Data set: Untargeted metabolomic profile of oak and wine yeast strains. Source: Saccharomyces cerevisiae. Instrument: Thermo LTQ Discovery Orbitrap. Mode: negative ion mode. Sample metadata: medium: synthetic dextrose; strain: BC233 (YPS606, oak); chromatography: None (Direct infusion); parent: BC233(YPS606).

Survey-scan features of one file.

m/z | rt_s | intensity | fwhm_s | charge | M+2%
96.960 | 4 | 3.9e6 | 1 | - | -
367.106 | 4 | 7.7e5 | 2 | - | -
168.028 | 4 | 1.1e5 | 3 | - | -
260.874 | 4 | 4.4e4 | 2 | - | -
337.206 | 5 | 2.0e5 | 10 | - | -
178.964 | 5 | 1.7e5 | 10 | - | -
328.059 | 5 | 1.3e5 | 2 | - | -
299.006 | 5 | 1.2e5 | 10 | - | -
360.972 | 5 | 1.1e5 | 2 | - | -
381.232 | 5 | 1.1e5 | 12 | - | -
173.105 | 5 | 8.0e4 | 1 | - | -
154.999 | 5 | 7.1e4 | 4 | - | -
425.258 | 5 | 5.4e4 | 7 | - | -
303.951 | 5 | 5.2e4 | 2 | - | -
358.843 | 5 | 3.0e4 | 2 | - | -
96.961 | 5 | 1.1e7 | 1 | - | -
111.009 | 5 | 8.6e5 | 3 | 1 | -
391.033 | 5 | 1.9e5 | 8 | - | -
378.073 | 5 | 1.6e5 | 2 | - | -
393.086 | 5 | 1.6e5 | 2 | - | -
285.010 | 5 | 1.5e5 | 3 | - | -
129.020 | 5 | 7.6e4 | 3 | - | -
392.089 | 5 | 5.3e4 | 8 | - | -
238.901 | 5 | 4.1e4 | 2 | - | -
699.467 | 5 | 4.0e4 | 6 | - | -
680.298 | 5 | 3.6e4 | 4 | - | -
677.500 | 5 | 3.2e4 | 3 | - | -
379.070 | 6 | 5.5e5 | 3 | 1 | -
191.020 | 6 | 1.3e5 | 8 | - | -
265.996 | 6 | 7.8e4 | 8 | - | -
173.010 | 6 | 6.1e4 | 3 | - | -
205.036 | 6 | 4.5e4 | 9 | - | -
307.195 | 6 | 1.4e6 | 10 | 1 | -
293.180 | 6 | 1.2e6 | 8 | 1 | 5
265.148 | 6 | 8.5e5 | 8 | - | -
338.989 | 6 | 3.3e5 | 8 | - | -
299.260 | 6 | 2.6e5 | 8 | 1 | -
259.023 | 6 | 2.5e5 | 10 | - | -
336.859 | 6 | 2.3e5 | 5 | - | -
323.190 | 6 | 1.6e5 | 9 | - | -
339.200 | 6 | 1.3e5 | 7 | - | -
272.089 | 6 | 1.1e5 | 6 | - | -
309.175 | 6 | 1.0e5 | 6 | - | -
174.938 | 6 | 1.0e5 | 8 | - | -
367.217 | 6 | 1.0e5 | 9 | - | -
98.965 | 6 | 9.7e4 | 6 | - | -
143.047 | 6 | 8.7e4 | 7 | - | -
174.947 | 6 | 7.3e4 | 10 | - | -
353.201 | 6 | 6.4e4 | 9 | - | -
383.115 | 6 | 6.3e4 | 11 | - | -
171.007 | 6 | 5.8e4 | 9 | - | -
479.070 | 6 | 5.4e4 | 9 | - | -
390.037 | 6 | 4.9e4 | 5 | - | -
352.226 | 6 | 4.9e4 | 6 | - | -
218.914 | 6 | 4.3e4 | 6 | - | -
267.144 | 6 | 4.0e4 | 2 | - | -
198.909 | 6 | 3.8e4 | 3 | - | -
216.910 | 7 | 2.4e6 | 6 | - | -
279.164 | 7 | 1.0e6 | 8 | 1 | 5
325.185 | 7 | 2.8e5 | 9 | - | -
78.959 | 7 | 2.4e5 | 9 | - | -
218.906 | 7 | 2.0e5 | 6 | - | -
97.960 | 7 | 1.0e5 | 7 | - | -
190.964 | 7 | 6.5e4 | 10 | - | -
208.974 | 7 | 6.1e4 | 9 | - | -
95.014 | 7 | 5.6e4 | 10 | - | -
164.072 | 7 | 4.4e4 | 7 | - | -
79.958 | 7 | 2.0e6 | 5 | - | -
253.218 | 7 | 3.8e5 | 8 | 1 | -
71.014 | 7 | 1.7e5 | 4 | - | -
314.877 | 7 | 1.5e5 | 4 | - | -
297.244 | 7 | 9.5e4 | 6 | - | -
156.927 | 7 | 5.8e4 | 6 | - | -
266.959 | 7 | 4.9e4 | 5 | - | -
313.045 | 7 | 3.9e4 | 4 | - | -
96.961 | 8 | 1.5e7 | 6 | - | -
194.928 | 8 | 4.3e6 | 5 | - | -
227.202 | 8 | 8.1e5 | 8 | 1 | -
98.956 | 8 | 6.2e5 | 7 | - | -
196.924 | 8 | 3.6e5 | 5 | - | -
271.228 | 8 | 2.3e5 | 8 | - | -
330.851 | 8 | 1.6e5 | 5 | - | -
81.954 | 8 | 7.2e4 | 4 | - | -
130.088 | 8 | 6.5e4 | 7 | - | -
195.927 | 8 | 6.2e4 | 4 | - | -
354.830 | 8 | 5.5e4 | 6 | - | -
450.801 | 8 | 4.6e4 | 4 | - | -
282.953 | 8 | 3.9e4 | 4 | - | -
352.834 | 8 | 3.7e5 | 6 | - | -
234.883 | 8 | 1.0e5 | 6 | - | -
266.152 | 8 | 8.5e4 | 7 | - | -
269.213 | 8 | 6.4e4 | 11 | - | -
241.012 | 8 | 5.0e4 | 8 | - | -
91.040 | 8 | 4.8e4 | 8 | - | -
217.909 | 8 | 3.8e4 | 3 | - | -
316.733 | 8 | 2.1e4 | 3 | - | -
311.169 | 9 | 2.5e5 | 9 | 1 | -
368.808 | 9 | 1.8e5 | 5 | - | -
488.756 | 9 | 1.0e5 | 4 | - | -
87.009 | 9 | 9.7e4 | 12 | - | -
195.791 | 9 | 6.5e4 | 5 | - | -
472.782 | 9 | 5.9e4 | 6 | - | -
116.072 | 9 | 3.9e4 | 6 | - | -
113.025 | 9 | 3.6e5 | 12 | - | -
101.025 | 9 | 3.4e5 | 13 | - | -
128.036 | 9 | 2.5e5 | 11 | - | -
326.188 | 9 | 6.2e4 | 9 | - | -
313.238 | 9 | 3.3e4 | 4 | - | -
232.884 | 10 | 2.2e6 | 6 | - | -
194.937 | 10 | 7.7e5 | 7 | - | -
232.893 | 10 | 2.8e5 | 8 | - | -
404.045 | 10 | 1.5e5 | 8 | - | -
59.014 | 10 | 1.3e5 | 10 | - | -
234.879 | 10 | 1.2e5 | 8 | - | -
571.290 | 10 | 1.1e5 | 10 | - | -
96.964 | 10 | 7.5e4 | 5 | - | -
272.232 | 10 | 6.9e4 | 6 | - | -
146.066 | 10 | 5.3e4 | 11 | - | -
289.033 | 10 | 5.2e4 | 8 | - | -
356.990 | 10 | 4.9e4 | 6 | - | -
254.866 | 10 | 1.7e5 | 11 | - | -
272.056 | 10 | 1.3e5 | 3 | - | -
224.948 | 10 | 8.7e4 | 9 | - | -
297.153 | 10 | 7.2e4 | 7 | - | -
421.227 | 10 | 6.1e4 | 7 | - | -
184.986 | 10 | 5.7e4 | 7 | - | -
229.012 | 10 | 5.6e4 | 9 | - | -
243.030 | 10 | 4.7e4 | 2 | - | -
307.080 | 10 | 3.3e4 | 6 | - | -
233.883 | 10 | 2.8e4 | 5 | - | -
277.024 | 11 | 7.5e5 | 4 | - | -
434.929 | 11 | 1.3e5 | 6 | - | -
115.041 | 11 | 7.7e4 | 8 | - | -
376.945 | 11 | 7.0e4 | 7 | - | -
88.041 | 11 | 6.3e4 | 6 | - | -
374.816 | 11 | 5.2e4 | 8 | - | -
399.884 | 11 | 3.7e4 | 11 | - | -
393.085 | 11 | 1.8e5 | 3 | - | -
125.025 | 11 | 1.1e5 | 6 | - | -
118.943 | 11 | 9.2e4 | 14 | - | -
495.043 | 11 | 9.2e4 | 9 | - | -
390.790 | 11 | 8.6e4 | 6 | - | -
127.052 | 11 | 7.2e4 | 13 | - | -
363.111 | 11 | 6.9e4 | 7 | - | -
280.985 | 11 | 6.4e4 | 9 | - | -
254.959 | 11 | 5.7e4 | 10 | - | -
187.025 | 11 | 5.1e4 | 2 | - | -
118.981 | 11 | 4.0e4 | 13 | - | -
316.681 | 11 | 3.9e4 | 7 | - | -
306.077 | 12 | 3.6e5 | 10 | - | -
89.025 | 12 | 3.1e5 | 14 | - | -
174.089 | 12 | 2.0e5 | 11 | - | -
270.840 | 12 | 1.4e5 | 6 | - | -
85.030 | 12 | 1.4e5 | 9 | - | -
314.980 | 12 | 1.3e5 | 8 | - | -
321.064 | 12 | 1.2e5 | 3 | - | -
319.926 | 12 | 4.6e4 | 5 | - | -
133.015 | 12 | 3.4e4 | 6 | - | -
180.922 | 12 | 2.4e4 | 3 | - | -
66.085 | 12 | 2.1e4 | 5 | - | -
102.056 | 12 | 2.7e5 | 10 | - | -
134.917 | 12 | 1.2e5 | 9 | - | -
450.903 | 12 | 1.0e5 | 6 | - | -
206.937 | 12 | 8.6e4 | 9 | - | -
335.080 | 12 | 8.0e4 | 4 | - | -
344.033 | 12 | 6.3e4 | 8 | - | -
281.970 | 12 | 5.4e4 | 3 | - | -
280.995 | 12 | 4.3e4 | 6 | - | -
196.887 | 12 | 2.9e4 | 5 | - | -
146.046 | 13 | 1.3e6 | 5 | 1 | -
277.033 | 13 | 3.1e5 | 5 | - | -
132.031 | 13 | 2.6e5 | 5 | - | -
168.991 | 13 | 1.3e5 | 6 | - | -
119.035 | 13 | 1.3e5 | 13 | - | -
303.952 | 13 | 8.1e4 | 6 | - | -
238.901 | 13 | 2.9e4 | 6 | - | -
341.110 | 13 | 2.4e4 | 5 | - | -
145.062 | 13 | 1.1e6 | 11 | - | -
325.126 | 13 | 2.4e5 | 4 | - | -
143.035 | 13 | 1.4e5 | 13 | - | -
168.028 | 13 | 9.9e4 | 8 | - | -
326.110 | 13 | 9.3e4 | 3 | - | -
118.051 | 13 | 7.5e4 | 12 | - | -
215.033 | 13 | 7.3e4 | 5 | - | -
141.017 | 13 | 6.5e4 | 8 | - | -
194.947 | 13 | 5.6e4 | 12 | - | -
354.152 | 13 | 4.8e4 | 5 | - | -
265.021 | 13 | 4.1e4 | 4 | - | -
153.017 | 13 | 4.0e4 | 6 | - | -
302.968 | 13 | 3.9e4 | 6 | - | -
157.032 | 13 | 3.8e4 | 4 | - | -
367.106 | 14 | 1.6e6 | 4 | 1 | -
366.110 | 14 | 3.2e5 | 4 | - | -
247.064 | 14 | 1.3e5 | 3 | - | -
85.030 | 14 | 1.3e5 | 2 | - | -
307.085 | 14 | 9.4e4 | 4 | - | -
292.822 | 14 | 7.0e4 | 10 | - | -
174.078 | 14 | 5.7e4 | 5 | - | -
131.035 | 14 | 5.6e4 | 10 | - | -
142.976 | 14 | 5.4e4 | 6 | - | -
